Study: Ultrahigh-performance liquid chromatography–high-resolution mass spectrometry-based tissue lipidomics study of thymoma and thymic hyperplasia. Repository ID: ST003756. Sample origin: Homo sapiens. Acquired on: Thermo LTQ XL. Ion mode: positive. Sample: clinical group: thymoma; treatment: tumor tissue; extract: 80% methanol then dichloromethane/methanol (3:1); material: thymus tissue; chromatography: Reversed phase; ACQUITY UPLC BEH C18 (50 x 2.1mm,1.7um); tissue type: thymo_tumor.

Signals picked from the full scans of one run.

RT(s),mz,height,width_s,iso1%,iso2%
464,784.159,1.7e4,10,-,-
464,787.573,1.7e4,7,-,-
464,844.617,1.5e4,16,-,-
464,785.231,1.5e4,8,-,-
464,618.138,1.5e4,20,-,-
464,794.591,4.6e4,15,-,-
464,792.604,4.2e4,11,-,-
464,784.353,3.4e4,8,41,-
464,784.305,2.4e4,13,100,-
464,174.243,2.2e4,9,-,-
464,784.873,2.2e4,7,71,-
464,784.239,2.1e4,12,77,-
464,784.295,1.9e4,15,147,-
464,784.184,1.8e4,11,74,-
465,784.521,1.4e5,15,50,13
465,784.657,1.2e5,15,46,20
465,784.428,4.2e4,11,86,-
465,785.495,3.6e4,14,-,-
465,784.275,2.1e4,11,-,-
465,575.485,1.9e4,11,-,-
465,786.543,1.5e4,5,-,-
466,774.544,1.3e5,12,39,-
466,784.479,6.5e4,18,-,-
466,198.627,3.5e4,10,-,-
466,807.567,2.2e4,14,-,-
466,784.888,2.0e4,11,-,-
466,784.938,1.7e4,12,-,-
467,784.408,2.6e4,10,92,-
467,793.608,2.5e4,11,-,-
467,810.475,2.5e4,15,-,-
467,785.734,1.7e4,4,-,-
467,786.700,1.6e4,15,-,-
468,784.489,6.0e4,15,-,-
468,811.552,2.5e4,15,-,-
468,784.356,2.1e4,12,-,-
468,785.458,1.5e4,6,-,-
469,784.626,1.6e5,4,-,-
469,810.671,5.4e4,12,45,-
469,810.516,4.2e4,12,53,-
469,811.519,2.3e4,11,-,-
469,716.492,1.5e4,9,-,-
470,811.644,5.6e4,12,29,-
470,784.391,2.8e4,16,-,-
470,575.477,1.9e4,6,-,-
470,810.394,1.8e4,4,90,-
470,202.903,1.7e4,13,-,-
470,758.537,1.6e4,12,-,-
470,811.490,1.5e4,12,-,-
471,811.578,6.4e4,15,37,-
471,202.652,3.1e4,15,-,-
471,811.674,1.9e4,12,-,-
471,198.636,1.7e4,12,-,-
472,196.749,4.3e4,8,-,-
472,785.492,1.9e4,4,-,-
472,749.616,1.7e4,13,46,-
472,618.161,1.6e4,9,-,-
472,588.544,4.3e4,35,-,-
472,810.541,3.8e4,15,-,-
472,810.708,2.9e4,10,-,-
472,832.578,2.3e4,19,51,-
472,810.447,2.2e4,10,-,-
472,683.542,2.1e4,12,21,-
473,810.639,1.2e5,12,50,-
473,810.481,1.9e4,7,-,-
473,810.732,1.9e4,13,-,-
473,810.462,1.6e4,10,-,-
473,810.426,1.6e4,12,108,-
473,602.497,1.6e4,12,-,-
474,810.570,1.1e5,8,-,-
474,762.528,6.6e4,25,46,16
474,810.648,4.0e4,6,57,-
474,810.680,3.8e4,12,-,-
474,810.694,2.8e4,4,-,-
474,743.602,2.3e4,11,-,-
474,785.509,1.7e4,4,-,-
474,758.604,1.5e4,10,-,-
475,774.601,1.1e5,10,47,-
475,682.538,3.9e4,12,-,-
475,198.633,2.3e4,5,-,-
475,863.562,1.6e4,10,-,-
476,614.175,3.0e4,13,42,-
476,742.512,2.6e4,8,-,-
476,589.547,1.9e4,18,-,-
477,796.555,1.7e4,11,54,-
478,562.529,1.3e5,22,25,-
478,784.520,2.3e4,4,-,-
478,607.586,1.7e4,22,-,-
479,796.624,2.7e4,7,-,-
479,601.488,1.9e4,11,-,-
480,171.149,2.3e4,23,-,-
480,818.602,7.1e4,11,42,-
480,196.740,3.3e4,3,-,-
480,800.556,1.5e4,12,-,-
481,769.523,2.0e4,4,-,-
481,601.497,1.6e4,24,-,-
482,836.579,1.9e4,13,-,-
482,807.633,1.5e4,16,-,-
483,795.577,5.9e4,13,-,-
483,794.509,3.4e4,7,41,-
483,795.552,2.4e4,10,-,-
483,769.640,2.3e4,13,-,-
483,836.553,1.7e4,7,-,-
484,794.642,1.0e5,12,-,-
484,769.569,7.8e4,12,-,-
484,794.683,5.9e4,5,50,-
484,794.539,4.9e4,5,50,18
484,794.656,4.7e4,11,49,27
484,768.661,4.5e4,8,44,-
484,768.638,4.2e4,11,22,-
484,836.592,3.7e4,6,42,-
484,768.514,2.0e4,14,67,-
485,795.565,4.2e4,10,-,-
485,794.519,3.2e4,8,44,-
485,816.583,2.8e4,12,-,-
485,790.569,2.5e4,11,49,-
485,794.454,2.0e4,11,-,-
485,192.150,2.0e4,14,-,-
485,742.603,1.9e4,12,-,-
485,768.480,1.5e4,10,-,-
486,198.654,2.9e4,14,-,-
486,768.646,2.0e4,7,48,-
488,502.291,1.2e5,12,21,-
488,768.628,4.9e4,6,-,-
488,795.647,4.5e4,7,-,-
488,818.564,3.1e4,14,57,-
488,795.688,1.7e4,15,-,-
489,792.573,1.4e5,19,42,78
489,702.586,3.1e4,13,-,-
489,568.564,1.2e5,10,33,-
489,794.483,2.1e4,12,79,-
490,794.531,4.2e4,15,39,-
490,794.558,3.7e4,8,-,-
490,794.713,2.5e4,9,38,-
491,116.070,3.2e4,40,-,-
491,794.663,2.7e4,6,-,-
491,810.518,1.6e4,6,-,-
492,814.556,6.5e4,18,41,14
492,177.033,3.6e4,32,-,-
495,772.552,2.4e4,10,45,-
496,810.563,6.9e4,19,53,-
496,811.645,3.6e4,5,-,-
496,772.622,2.1e4,10,52,-
497,810.551,3.9e4,6,49,-
498,724.494,3.5e4,13,-,-
498,724.485,1.8e4,5,-,-
498,810.751,1.7e4,5,-,-
499,196.748,4.2e4,6,-,-
499,202.652,2.5e4,19,-,-
499,641.554,2.3e4,21,-,-
499,832.578,1.6e4,22,66,-
500,273.493,2.8e4,16,-,-
500,198.641,1.6e4,14,-,-
501,810.627,1.2e5,14,40,12
501,810.540,4.4e4,11,50,-
501,810.666,3.6e4,12,50,-
501,834.630,3.0e4,12,48,-
501,724.478,2.7e4,8,-,-
501,834.566,2.4e4,12,43,-
501,811.658,2.2e4,12,-,-
502,268.300,5.6e4,11,-,-
502,810.529,3.7e4,18,45,-
502,196.752,2.5e4,6,-,-
502,311.330,2.2e4,10,-,-
502,811.671,2.1e4,12,-,-
502,680.528,2.0e4,14,-,-
502,551.295,1.9e4,14,-,-
502,810.476,1.6e4,15,-,-
502,181.134,1.5e4,15,-,-
503,810.571,8.4e4,10,53,15
503,814.609,2.8e4,15,-,-
503,846.633,2.5e4,9,36,-
503,810.694,2.0e4,15,-,-
503,746.507,1.9e4,18,61,-
503,429.268,1.7e4,23,-,-
503,666.461,1.6e4,12,-,-
504,810.653,4.9e4,15,-,-
504,495.223,2.4e4,12,-,-
504,681.520,1.5e4,8,-,-
504,706.514,1.5e4,12,-,-
505,196.744,3.9e4,9,-,-
505,681.502,3.8e4,12,-,-
505,198.635,2.5e4,6,-,-
505,724.599,2.0e4,13,-,-
505,552.303,2.0e4,9,-,-
506,640.550,4.7e4,18,-,-
506,780.588,3.5e4,15,48,-
506,198.632,2.2e4,16,-,-
506,724.589,1.8e4,16,-,-
506,836.662,1.7e4,10,-,-
506,714.586,1.6e4,8,-,-
506,149.216,1.6e4,10,-,-
507,724.559,5.6e4,5,41,-
507,607.385,2.0e4,10,-,-
507,495.238,1.6e4,17,-,-
507,736.541,9.2e4,14,64,14
507,680.505,7.5e4,8,45,-
507,724.493,4.4e4,5,41,-
507,744.555,3.9e4,12,36,-
507,744.617,3.6e4,10,33,-
507,681.456,2.6e4,12,-,-
